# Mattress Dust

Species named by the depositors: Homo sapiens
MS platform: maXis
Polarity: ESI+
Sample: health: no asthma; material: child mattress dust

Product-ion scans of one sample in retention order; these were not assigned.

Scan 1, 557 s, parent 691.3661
|| m/z (Th) || Abundance ||
|| 571.427 || 21 ||
|| 572.411 || 22 ||
|| 691.365 || 999 ||

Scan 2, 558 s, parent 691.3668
|| m/z (Th) || Abundance ||
|| 571.421 || 29 ||
|| 691.366 || 999 ||

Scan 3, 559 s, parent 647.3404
|| m/z (Th) || Abundance ||
|| 527.390 || 53 ||
|| 528.397 || 45 ||
|| 647.340 || 999 ||

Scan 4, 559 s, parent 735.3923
|| m/z (Th) || Abundance ||
|| 635.448 || 41 ||
|| 735.391 || 999 ||

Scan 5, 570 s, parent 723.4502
|| m/z (Th) || Abundance ||
|| 283.267 || 56 ||
|| 721.504 || 999 ||

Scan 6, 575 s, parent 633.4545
|| m/z (Th) || Abundance ||
|| 283.262 || 41 ||
|| 633.454 || 999 ||

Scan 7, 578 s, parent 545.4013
|| m/z (Th) || Abundance ||
|| 545.317 || 21 ||
|| 545.402 || 999 ||

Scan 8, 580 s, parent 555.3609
|| m/z (Th) || Abundance ||
|| 133.088 || 45 ||
|| 333.192 || 46 ||
|| 555.360 || 999 ||

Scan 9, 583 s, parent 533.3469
|| m/z (Th) || Abundance ||
|| 133.084 || 44 ||
|| 144.078 || 87 ||
|| 177.117 || 47 ||
|| 289.152 || 49 ||
|| 333.186 || 90 ||
|| 533.347 || 999 ||

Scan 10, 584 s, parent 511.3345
|| m/z (Th) || Abundance ||
|| 133.088 || 97 ||
|| 144.078 || 49 ||
|| 177.112 || 72 ||
|| 333.183 || 53 ||
|| 377.204 || 47 ||
|| 397.272 || 50 ||
|| 511.333 || 999 ||

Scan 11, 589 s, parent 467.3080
|| m/z (Th) || Abundance ||
|| 133.087 || 63 ||
|| 226.218 || 60 ||
|| 333.179 || 61 ||
|| 464.287 || 76 ||
|| 467.306 || 999 ||

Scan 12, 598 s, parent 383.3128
|| m/z (Th) || Abundance ||
|| 324.365 || 55 ||
|| 338.378 || 350 ||
|| 350.379 || 96 ||
|| 368.390 || 547 ||
|| 383.313 || 999 ||

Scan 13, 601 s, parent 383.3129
|| m/z (Th) || Abundance ||
|| 109.101 || 39 ||
|| 324.360 || 47 ||
|| 338.379 || 164 ||
|| 350.376 || 92 ||
|| 368.388 || 388 ||
|| 383.313 || 999 ||

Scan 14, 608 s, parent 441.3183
|| m/z (Th) || Abundance ||
|| 124.073 || 56 ||
|| 170.117 || 90 ||
|| 188.130 || 999 ||
|| 206.139 || 250 ||
|| 441.319 || 897 ||

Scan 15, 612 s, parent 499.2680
|| m/z (Th) || Abundance ||
|| 142.939 || 116 ||
|| 375.278 || 20 ||
|| 419.310 || 38 ||
|| 420.305 || 26 ||
|| 496.828 || 15 ||
|| 497.328 || 18 ||
|| 499.268 || 999 ||

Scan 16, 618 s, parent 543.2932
|| m/z (Th) || Abundance ||
|| 142.938 || 75 ||
|| 419.315 || 52 ||
|| 423.345 || 57 ||
|| 463.333 || 61 ||
|| 541.355 || 49 ||
|| 543.294 || 999 ||

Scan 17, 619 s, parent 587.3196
|| m/z (Th) || Abundance ||
|| 142.941 || 30 ||
|| 467.368 || 85 ||
|| 507.361 || 46 ||
|| 587.322 || 999 ||

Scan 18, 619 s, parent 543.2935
|| m/z (Th) || Abundance ||
|| 142.940 || 55 ||
|| 375.283 || 28 ||
|| 423.344 || 40 ||
|| 463.337 || 31 ||
|| 543.293 || 999 ||

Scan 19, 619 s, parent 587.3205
|| m/z (Th) || Abundance ||
|| 467.372 || 80 ||
|| 507.354 || 29 ||
|| 587.320 || 999 ||

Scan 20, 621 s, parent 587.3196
|| m/z (Th) || Abundance ||
|| 467.369 || 95 ||
|| 507.363 || 50 ||
|| 587.319 || 999 ||

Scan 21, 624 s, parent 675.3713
|| m/z (Th) || Abundance ||
|| 555.419 || 38 ||
|| 675.372 || 999 ||

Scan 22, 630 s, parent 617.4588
|| m/z (Th) || Abundance ||
|| 597.374 || 24 ||
|| 617.459 || 999 ||

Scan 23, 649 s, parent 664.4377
|| m/z (Th) || Abundance ||
|| 144.078 || 48 ||
|| 166.090 || 72 ||
|| 377.212 || 53 ||
|| 664.436 || 999 ||

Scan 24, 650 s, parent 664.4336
|| m/z (Th) || Abundance ||
|| 144.076 || 56 ||
|| 166.084 || 59 ||
|| 177.110 || 62 ||
|| 333.193 || 57 ||
|| 664.437 || 999 ||

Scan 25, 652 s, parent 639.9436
|| m/z (Th) || Abundance ||
|| 133.086 || 585 ||
|| 144.078 || 450 ||
|| 166.089 || 755 ||
|| 177.112 || 999 ||
|| 283.264 || 629 ||
|| 284.262 || 308 ||
|| 333.182 || 411 ||
|| 378.216 || 295 ||
|| 421.241 || 321 ||

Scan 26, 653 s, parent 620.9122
|| m/z (Th) || Abundance ||
|| 133.085 || 47 ||
|| 144.075 || 52 ||
|| 166.091 || 51 ||
|| 620.911 || 999 ||

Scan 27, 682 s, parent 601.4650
|| m/z (Th) || Abundance ||
|| 601.342 || 9 ||
|| 601.465 || 999 ||
